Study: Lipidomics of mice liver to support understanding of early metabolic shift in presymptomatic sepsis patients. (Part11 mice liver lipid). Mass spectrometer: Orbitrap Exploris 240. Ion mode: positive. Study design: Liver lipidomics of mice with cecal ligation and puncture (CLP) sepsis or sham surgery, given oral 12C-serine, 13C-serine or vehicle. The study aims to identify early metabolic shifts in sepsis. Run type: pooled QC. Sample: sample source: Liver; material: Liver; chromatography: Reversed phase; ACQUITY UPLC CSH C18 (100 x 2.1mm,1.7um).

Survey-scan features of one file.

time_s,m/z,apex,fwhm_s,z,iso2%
133,642.174,4.8e5,5,-,-
134,448.185,4.3e6,4,1,24
134,505.087,1.3e6,5,1,31
134,431.159,9.1e5,3,1,14
134,431.384,8.8e5,4,1,-
134,490.232,6.2e5,3,1,-
134,445.400,4.3e5,3,-,-
134,469.115,3.8e5,3,-,-
135,718.172,1.6e6,4,1,51
135,617.398,4.0e5,5,1,-
136,690.141,3.5e6,4,1,46
136,732.187,4.8e5,4,1,55
136,568.155,3.3e6,5,1,33
136,561.053,1.1e6,5,1,45
136,545.079,8.3e5,5,1,-
136,582.172,5.5e5,5,1,-
138,445.120,2.1e6,5,1,24
138,477.146,3.8e5,3,1,24
139,494.173,8.0e5,4,1,28
139,538.387,7.3e5,6,1,-
139,725.278,4.4e5,3,1,32
140,623.063,5.6e5,4,1,27
141,480.157,4.1e6,4,1,26
141,463.131,4.1e6,5,1,26
141,704.193,2.1e6,5,1,52
141,547.083,1.6e6,4,1,28
141,424.415,4.2e5,4,1,-
141,415.037,3.4e5,7,1,21
142,732.225,5.3e5,4,1,47
142,687.166,3.6e5,4,1,49
142,760.255,3.6e5,5,1,57
142,669.156,3.6e5,4,1,40
142,587.389,3.8e5,4,1,-
143,579.106,1.1e6,6,1,40
143,615.143,9.5e5,9,-,-
143,642.174,3.8e5,8,-,-
143,597.116,2.2e6,5,1,40
144,690.141,3.4e6,4,1,48
144,718.172,1.2e6,4,1,50
144,643.414,8.5e5,7,1,9
